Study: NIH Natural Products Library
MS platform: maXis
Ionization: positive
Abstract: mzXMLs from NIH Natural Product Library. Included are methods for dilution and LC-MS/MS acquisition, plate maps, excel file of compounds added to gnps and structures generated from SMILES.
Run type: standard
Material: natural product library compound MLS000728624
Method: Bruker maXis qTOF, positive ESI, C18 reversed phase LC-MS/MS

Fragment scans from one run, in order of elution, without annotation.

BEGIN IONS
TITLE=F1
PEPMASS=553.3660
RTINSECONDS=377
111.036 10
127.039 14
142.067 18
155.070 15
157.049 17
158.071 11
171.064 18
185.084 17
186.074 19
199.095 16
202.077 12
209.964 11
245.951 13
277.179 16
287.151 13
287.236 15
291.250 12
301.140 17
313.190 14
315.172 12
318.104 12
337.339 15
340.842 14
347.860 14
371.162 12
387.144 14
391.937 17
399.980 14
465.248 14
474.342 15
475.170 14
479.261 10
540.261 12
551.117 14
551.358 100
553.365 30
END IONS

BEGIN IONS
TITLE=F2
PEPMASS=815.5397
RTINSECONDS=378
151.977 3
156.952 4
200.088 4
226.943 3
286.016 3
286.959 4
296.015 4
301.084 4
301.138 13
301.889 3
302.148 7
304.919 4
332.194 4
345.858 3
412.160 3
433.286 4
492.347 3
506.679 4
518.951 4
523.650 4
536.494 5
537.394 100
538.064 3
538.399 48
538.583 3
539.401 22
539.497 3
540.391 4
770.464 3
781.074 3
END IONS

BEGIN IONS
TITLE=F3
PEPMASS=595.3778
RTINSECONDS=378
95.082 5
107.908 4
111.042 4
142.063 4
171.060 5
183.100 4
188.077 4
199.093 6
200.100 6
201.060 3
214.106 3
214.135 3
216.102 3
216.984 5
217.116 4
234.995 3
268.204 3
315.187 4
332.306 4
345.100 3
347.169 3
360.157 4
469.236 4
469.297 4
495.293 4
509.270 6
518.765 4
523.295 4
523.413 4
537.387 5
538.399 3
549.003 3
564.841 4
565.309 4
592.860 3
595.384 100
END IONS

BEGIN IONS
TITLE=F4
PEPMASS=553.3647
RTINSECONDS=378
127.073 5
155.067 7
171.061 9
186.083 7
195.094 6
197.098 6
199.096 8
200.105 9
201.080 8
270.287 6
271.152 6
274.785 8
275.135 10
278.154 6
281.797 7
287.140 6
289.152 7
301.128 7
314.194 6
331.164 8
359.195 9
365.145 6
370.278 7
370.987 5
399.403 5
413.774 8
425.220 6
462.531 10
465.240 7
466.258 11
499.358 6
535.010 7
549.297 7
551.355 100
551.433 6
553.370 10
END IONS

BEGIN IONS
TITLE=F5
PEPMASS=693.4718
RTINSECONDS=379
157.104 6
158.963 6
186.052 5
221.108 8
232.970 4
268.298 5
268.810 7
280.009 5
301.135 9
302.159 4
334.283 4
368.201 6
371.169 6
373.144 6
395.012 4
397.239 6
404.195 5
418.879 4
437.243 4
447.650 5
461.124 5
518.598 5
533.671 4
533.814 4
537.387 5
562.931 6
578.766 4
585.214 5
586.919 4
603.110 5
653.166 5
675.640 4
676.582 5
680.833 5
690.312 4
693.476 100
END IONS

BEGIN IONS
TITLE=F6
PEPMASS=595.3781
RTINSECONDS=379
111.042 5
112.053 4
155.064 4
186.085 3
198.997 3
210.045 5
216.102 4
219.020 4
243.125 14
244.133 7
259.116 3
271.156 5
279.920 4
291.216 5
303.138 5
316.194 5
331.163 7
347.177 3
357.906 4
370.167 4
371.156 5
372.169 6
375.200 5
466.194 6
509.289 8
510.265 7
523.301 4
524.283 4
540.128 4
549.983 4
557.293 4
565.039 4
577.148 4
578.249 4
593.781 4
595.384 100
END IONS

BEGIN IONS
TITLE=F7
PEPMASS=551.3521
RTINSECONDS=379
115.071 4
127.035 6
132.987 3
155.065 3
156.078 3
185.084 3
199.101 3
215.095 3
247.204 2
271.142 3
271.870 2
274.261 3
287.152 5
289.192 2
293.149 4
296.775 3
304.142 3
310.908 5
313.169 4
320.719 3
331.179 5
365.251 3
399.837 3
409.776 3
415.874 3
418.716 3
419.840 3
425.216 3
436.132 3
465.244 7
466.228 3
467.238 2
499.941 3
536.148 3
538.445 3
551.354 100
END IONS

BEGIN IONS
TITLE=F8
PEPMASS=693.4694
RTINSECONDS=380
181.922 10
245.751 14
294.199 10
294.298 10
302.882 10
339.228 9
355.380 1
357.149 8
371.170 18
372.188 12
400.821 7
419.192 10
420.877 10
428.852 8
430.230 11
437.172 10
446.825 8
459.326 14
501.117 8
519.169 12
519.341 12
528.022 8
534.743 6
537.384 3
537.421 8
538.408 10
540.378 8
555.908 17
559.019 4
600.371 7
644.163 3
657.527 3
691.191 4
691.463 8
693.476 100
END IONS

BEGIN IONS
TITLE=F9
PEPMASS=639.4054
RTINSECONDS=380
136.055 18
144.962 19
207.173 15
226.209 21
235.169 22
240.287 23
258.134 22
302.134 26
324.864 12
331.139 18
358.331 10
359.881 18
371.171 13
408.190 13
410.921 13
419.196 19
420.188 17
421.126 18
458.819 20
460.201 21
462.874 10
469.810 16
498.767 15
514.269 10
521.589 13
537.401 13
538.358 15
538.422 18
558.351 18
568.095 13
596.933 14
598.977 16
618.431 11
637.282 14
637.392 12
639.410 100
END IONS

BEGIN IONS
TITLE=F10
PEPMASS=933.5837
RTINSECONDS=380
140.889 8
159.933 10
194.219 10
244.881 7
306.133 10
316.715 8
332.818 8
349.685 13
369.218 7
371.156 12
389.820 8
397.258 8
417.222 7
419.099 10
419.190 36
420.183 18
421.231 11
423.036 8
423.220 10
445.824 7
464.695 11
503.307 7
505.846 7
521.107 10
533.483 7
537.323 12
537.395 100
537.476 9
538.394 52
539.328 7
539.393 15
540.398 19
597.181 9
646.995 8
697.758 11
822.834 8
END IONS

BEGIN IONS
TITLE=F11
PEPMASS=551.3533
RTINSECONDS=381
111.045 9
132.989 8
139.036 10
156.078 18
157.083 8
171.064 16
186.096 8
187.094 13
188.061 8
189.982 8
199.088 10
208.085 8
217.073 9
259.100 10
259.318 10
267.213 9
287.149 24
300.742 11
329.222 8
370.282 8
393.305 10
401.494 11
419.005 8
420.860 8
425.209 11
429.862 8
433.141 10
465.247 8
466.259 9
467.256 8
487.123 7
499.251 9
504.428 8
507.073 7
532.725 10
551.352 100
END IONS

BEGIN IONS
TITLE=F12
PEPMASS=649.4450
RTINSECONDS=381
132.096 19
134.070 12
198.988 11
214.109 18
216.079 10
219.059 13
226.949 6
331.820 12
359.051 12
371.169 10
378.988 11
384.272 10
386.186 9
403.199 11
414.835 13
430.316 8
432.755 10
445.131 10
475.140 11
481.259 7
504.146 10
508.777 17
531.146 8
537.393 7
537.425 11
540.368 9
540.414 9
545.376 10
555.786 11
564.254 6
582.848 15
587.030 12
590.077 10
647.395 11
647.448 12
649.452 100
END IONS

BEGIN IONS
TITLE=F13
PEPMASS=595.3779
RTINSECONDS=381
111.042 26
170.089 16
173.077 18
176.138 20
177.013 19
200.110 15
216.987 27
220.975 13
234.986 20
247.101 26
253.103 19
295.303 32
301.139 16
302.124 12
303.142 15
351.817 21
352.811 13
371.169 34
375.162 6
375.200 18
385.169 19
441.966 16
469.250 18
505.353 23
508.553 14
537.407 26
538.376 11
538.436 11
559.395 15
592.434 15
593.810 7
595.378 100
END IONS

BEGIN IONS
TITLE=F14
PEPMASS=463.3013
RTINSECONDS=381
98.035 10
112.991 8
124.908 8
127.038 7
149.848 9
156.078 8
159.046 6
160.056 7
187.988 8
191.001 9
201.080 12
207.991 7
215.093 6
217.048 6
222.967 7
224.098 11
242.756 7
246.076 7
277.007 9
316.208 11
321.979 8
337.150 8
346.862 10
357.266 6
375.424 7
377.211 9
377.749 10
378.194 7
382.133 6
385.736 9
401.147 7
402.156 6
416.154 9
437.197 7
441.724 6
463.304 100
END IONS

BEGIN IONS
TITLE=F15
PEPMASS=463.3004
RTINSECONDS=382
105.982 11
111.040 6
171.059 9
181.002 7
185.009 8
199.091 10
215.077 6
216.984 7
220.044 7
221.985 9
233.113 8
240.985 8
246.088 6
269.846 8
273.013 9
279.098 11
302.159 9
313.768 7
326.059 7
337.159 14
338.294 12
357.149 7
363.181 6
365.141 6
377.201 11
385.173 7
385.298 6
396.101 7
401.151 6
416.316 7
419.184 28
420.183 8
437.187 11
458.167 8
459.424 6
463.304 100
END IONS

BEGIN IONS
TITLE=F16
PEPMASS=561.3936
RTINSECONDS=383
166.087 5
207.133 3
229.840 3
283.266 3
288.915 5
313.761 4
318.854 4
320.099 4
322.958 5
331.172 2
337.032 5
350.273 4
363.193 3
371.166 5
374.014 2
393.223 4
395.210 3
411.114 3
421.424 5
444.183 2
477.877 2
479.706 4
500.284 4
505.506 5
518.951 2
526.811 3
529.120 3
530.793 3
531.907 3
539.115 4
539.346 3
557.716 2
559.228 2
559.508 3
561.399 100
END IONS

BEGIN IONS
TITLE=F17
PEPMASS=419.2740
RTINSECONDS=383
110.032 17
155.075 32
175.067 11
189.867 14
216.990 15
247.295 16
255.118 12
278.327 9
279.114 8
293.134 18
293.143 26
298.884 19
301.944 11
309.159 20
312.894 17
321.293 8
377.420 10
379.379 15
381.196 13
403.195 29
414.430 16
415.496 5
416.300 19
417.255 18
419.275 100
END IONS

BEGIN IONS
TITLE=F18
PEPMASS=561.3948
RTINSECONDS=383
144.933 8
156.142 10
174.930 6
189.801 4
191.073 8
194.997 12
220.936 7
250.180 7
329.851 8
371.183 8
381.903 11
385.170 7
393.223 12
394.190 8
401.191 6
433.137 7
446.072 7
447.166 9
471.741 7
483.511 11
485.504 10
493.266 10
501.130 11
510.094 10
533.138 4
553.798 6
557.199 8
557.862 3
559.249 8
559.522 5
561.401 100
END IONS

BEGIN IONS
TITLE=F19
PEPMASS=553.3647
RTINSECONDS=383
193.086 21
199.087 25
205.090 24
211.898 21
215.132 25
236.964 27
252.995 16
287.152 26
293.360 11
300.856 25
301.139 14
308.960 21
313.197 26
314.170 16
343.025 24
344.195 30
360.860 17
371.190 25
408.504 6
424.478 16
425.228 22
465.245 16
487.497 13
495.195 16
521.598 26
550.240 32
551.361 100
END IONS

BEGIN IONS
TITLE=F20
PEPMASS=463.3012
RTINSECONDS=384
111.044 74
127.030 75
133.944 70
139.865 9
155.067 100
156.959 66
201.998 100
216.975 41
222.967 38
231.821 72
232.977 75
233.034 75
234.190 77
234.989 60
258.998 68
269.990 83
272.885 58
278.001 51
290.171 75
309.201 85
314.985 58
321.108 34
324.372 91
337.135 51
345.174 75
358.708 92
365.149 87
377.250 77
389.262 62
392.059 96
419.176 89
420.183 64
421.208 92
435.351 60
440.144 83
END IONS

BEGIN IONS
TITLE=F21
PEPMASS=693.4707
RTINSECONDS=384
190.106 6
216.984 4
227.949 4
279.830 3
309.289 6
311.287 5
317.282 3
319.961 5
325.143 5
328.872 5
371.162 10
371.168 11
372.153 3
373.160 4
386.957 4
389.172 4
393.262 7
431.118 4
514.206 5
526.030 4
533.203 2
537.385 5
538.376 6
538.926 3
543.375 3
548.206 5
555.110 4
603.418 2
619.125 3
623.356 4
681.311 5
690.443 2
690.909 2
691.547 5
691.856 4
693.474 100
END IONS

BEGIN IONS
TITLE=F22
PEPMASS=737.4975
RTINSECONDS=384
122.934 17
128.953 12
129.991 18
132.999 11
158.963 16
196.883 10
303.235 7
312.884 13
385.166 18
385.857 5
400.430 6
421.044 8
425.857 23
426.810 14
446.072 4
507.750 8
509.788 11
537.399 14
538.413 23
553.133 12
565.124 8
573.630 4
573.678 6
575.290 10
599.840 3
652.500 7
665.251 10
724.576 5
724.945 5
734.618 14
735.449 8
737.500 100
END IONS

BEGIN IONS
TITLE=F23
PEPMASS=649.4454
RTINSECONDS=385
132.987 9
135.010 7
193.995 8
197.070 7
210.911 9
243.945 8
244.881 6
261.901 6
269.868 7
306.035 10
329.312 6
343.394 7
347.834 8
350.299 10
363.113 10
372.157 6
373.164 6
374.661 7
403.207 6
427.135 6
433.712 7
435.056 6
441.285 6
451.215 6
473.943 6
483.082 8
503.128 7
506.782 6
520.798 8
531.122 5
537.370 7
541.998 6
579.460 8
584.776 5
594.465 5
649.451 100
END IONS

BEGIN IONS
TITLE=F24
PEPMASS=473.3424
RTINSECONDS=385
113.936 6
151.152 9
172.115 7
198.189 10
236.168 11
257.980 9
268.859 11
269.130 8
278.264 1
279.154 10
296.090 6
331.226 11
341.188 7
346.158 6
363.735 9
365.152 6
370.152 8
385.205 6
416.242 7
428.963 5
461.162 8
464.849 14
466.361 5
467.565 7
467.970 6
473.344 100
END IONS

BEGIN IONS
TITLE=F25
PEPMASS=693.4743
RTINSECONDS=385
143.089 17
158.923 21
162.957 17
226.970 20
243.159 13
251.121 15
265.946 18
266.846 18
280.923 21
282.827 24
287.155 12
296.912 13
303.138 27
311.312 13
316.842 10
332.230 10
335.900 16
345.263 21
376.825 14
380.361 13
384.252 18
434.874 21
453.170 15
504.691 12
522.243 10
523.094 10
537.397 24
538.406 14
557.288 11
558.054 18
566.767 18
601.796 18
634.340 14
651.417 18
691.442 12
693.473 100
END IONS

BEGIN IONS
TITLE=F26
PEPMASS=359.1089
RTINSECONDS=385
145.032 25
151.007 36
167.086 29
171.001 30
177.199 32
190.070 35
197.062 34
207.010 46
240.081 38
256.063 14
268.295 26
270.048 27
271.058 100
271.086 36
276.070 25
276.927 34
283.068 45
285.074 80
285.101 38
287.813 14
299.084 34
315.083 87
327.088 30
328.829 10
329.099 21
332.310 10
END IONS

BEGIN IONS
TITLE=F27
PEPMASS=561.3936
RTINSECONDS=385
111.929 33
184.889 55
226.949 49
236.961 52
242.935 67
251.131 66
283.082 75
288.340 42
296.916 67
303.124 40
322.861 36
371.160 58
399.670 73
459.962 61
502.298 40
518.194 46
525.322 31
561.394 100
END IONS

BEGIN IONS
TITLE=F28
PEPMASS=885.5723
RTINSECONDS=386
123.945 22
129.102 28
135.035 16
135.909 16
204.905 35
224.879 30
226.950 15
233.922 19
245.012 20
332.150 18
343.914 20
371.163 100
372.165 26
372.291 20
374.296 26
375.256 44
376.254 26
389.189 26
439.163 16
448.113 23
454.841 21
519.141 28
527.263 19
537.392 45
538.406 36
540.396 19
549.903 30
551.122 17
582.237 21
600.156 18
631.747 21
632.812 17
671.058 19
744.897 18
792.680 16
883.583 16
END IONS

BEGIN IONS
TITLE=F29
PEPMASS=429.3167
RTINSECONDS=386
105.033 7
123.065 1
160.018 6
172.878 7
172.920 13
172.990 13
186.161 11
208.002 4
213.849 9
220.850 7
222.073 12
284.171 12
293.155 9
300.769 11
311.296 10
326.347 9
333.744 7
385.173 4
429.320 100
END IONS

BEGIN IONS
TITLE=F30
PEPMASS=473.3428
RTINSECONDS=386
119.079 20
144.005 21
158.995 22
197.920 22
204.111 19
204.190 18
209.091 25
225.187 3
243.097 21
265.738 12
279.054 17
302.875 19
311.175 19
339.162 26
367.373 39
397.143 10
405.171 15
429.313 10
429.478 29
456.341 18
471.814 21
473.344 100
END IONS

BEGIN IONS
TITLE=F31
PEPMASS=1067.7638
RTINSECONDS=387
226.949 26
288.911 29
312.081 34
350.057 33
350.892 26
357.142 24
371.163 25
403.906 29
465.214 34
467.204 24
468.224 42
475.292 34
487.009 27
505.165 29
507.750 28
536.797 23
537.377 31
537.407 30
540.396 25
540.761 23
552.454 23
553.359 100
554.384 49
555.374 34
556.349 30
557.232 33
615.090 23
622.759 29
631.166 26
650.467 37
654.789 34
830.438 23
843.202 25
897.549 24
959.484 28
987.145 23
END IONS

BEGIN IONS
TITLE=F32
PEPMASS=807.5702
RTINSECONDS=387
99.043 4
109.048 4
174.013 5
217.991 4
226.961 5
265.962 4
284.879 5
288.925 6
293.170 6
294.176 7
315.147 3
319.149 5
337.935 4
338.781 5
371.159 5
381.188 4
385.181 5
387.861 5
404.835 4
406.759 5
455.202 3
467.841 4
504.615 5
507.167 5
537.282 3
537.394 100
537.538 3
537.651 3
538.390 41
539.008 3
539.396 17
540.381 3
540.409 7
540.641 3
644.208 4
738.474 4
END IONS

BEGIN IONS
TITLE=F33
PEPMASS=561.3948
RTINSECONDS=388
161.920 3
194.233 5
289.822 3
293.175 11
295.183 4
308.960 3
318.044 4
342.749 4
345.747 3
345.840 2
349.060 4
350.236 4
370.209 3
371.175 3
372.180 3
381.678 3
386.929 4
400.916 3
404.959 3
413.252 3
414.292 3
425.220 4
427.999 3
428.349 3
430.147 3
430.296 2
441.159 3
447.423 3
476.794 3
487.954 4
512.245 2
547.987 3
553.016 3
554.557 4
558.562 2
561.397 100
END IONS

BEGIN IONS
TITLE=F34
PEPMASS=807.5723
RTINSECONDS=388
133.983 4
226.961 6
231.064 5
235.960 4
247.048 4
267.962 4
290.951 5
292.937 4
293.174 4
298.135 5
301.246 4
337.072 6
341.652 4
345.215 4
367.835 5
369.212 5
371.171 4
372.169 6
387.909 6
399.097 5
400.203 5
402.073 5
404.447 5
455.160 4
476.221 4
505.125 4
516.406 5
537.396 100
538.404 57
539.394 12
540.397 4
628.265 4
678.203 3
689.225 4
719.324 4
737.507 4
END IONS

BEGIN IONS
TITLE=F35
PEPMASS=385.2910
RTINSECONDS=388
113.058 20
135.079 19
148.004 8
184.890 18
253.936 22
271.194 17
280.949 18
291.216 11
311.122 13
312.338 16
340.171 10
347.244 11
357.187 14
359.900 18
376.284 14
385.292 100
END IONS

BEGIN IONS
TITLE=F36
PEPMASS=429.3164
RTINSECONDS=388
148.909 38
184.787 47
191.180 43
218.964 47
241.832 48
253.188 29
270.294 24
272.314 31
301.128 32
311.293 100
312.299 46
314.392 17
371.159 27
END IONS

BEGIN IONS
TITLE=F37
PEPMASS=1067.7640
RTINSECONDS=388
123.943 14
148.872 18
193.050 16
213.079 13
313.169 16
313.764 15
345.233 19
349.175 18
356.247 17
371.148 12
371.919 25
480.024 17
488.055 14
497.825 13
521.030 16
532.050 15
537.387 35
538.371 17
538.422 17
549.875 12
551.426 16
552.427 14
553.372 100
554.384 48
555.379 22
556.124 12
556.372 14
558.760 13
625.300 17
650.980 15
802.838 16
825.862 16
871.729 13
891.056 13
953.711 12
980.847 15
END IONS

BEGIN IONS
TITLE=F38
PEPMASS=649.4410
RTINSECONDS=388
123.078 75
230.955 69
239.021 88
243.948 66
251.131 39
258.908 100
275.191 61
278.141 56
296.261 53
301.975 53
314.201 66
321.101 63
327.225 68
349.350 47
369.153 46
379.213 61
380.213 47
382.246 47
387.227 49
393.215 93
415.508 75
476.877 75
490.128 53
537.365 41
537.407 37
551.711 49
553.302 44
557.791 49
564.131 44
569.338 44
583.338 53
591.582 58
592.910 39
647.041 42
647.404 46
647.415 36
END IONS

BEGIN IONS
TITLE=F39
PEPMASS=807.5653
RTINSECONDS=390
158.968 6
192.970 19
247.273 11
281.176 16
293.118 12
297.242 16
303.901 12
343.925 13
346.902 17
353.207 14
358.844 15
364.206 8
371.171 14
389.136 20
389.180 11
465.154 15
492.091 16
509.963 11
537.395 100
538.414 13
539.395 13
540.426 12
542.489 7
560.106 10
606.649 12
618.164 7
643.088 13
656.083 8
684.515 8
691.123 12
691.374 8
695.430 7
695.793 9
737.490 9
758.303 6
775.786 7
END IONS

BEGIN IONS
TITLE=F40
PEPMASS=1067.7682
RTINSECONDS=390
161.014 23
196.869 26
288.908 19
313.172 26
314.187 35
331.161 22
335.113 22
339.140 19
344.003 24
350.418 17
371.175 21
386.299 23
418.333 43
474.143 20
488.842 20
535.222 20
537.396 41
537.485 24
538.413 26
540.438 17
540.808 20
547.787 29
553.369 100
554.365 35
555.359 62
555.395 17
555.453 22
556.401 23
556.602 18
604.753 21
605.042 18
651.066 26
728.078 17
732.143 19
919.916 42
1002.229 24
END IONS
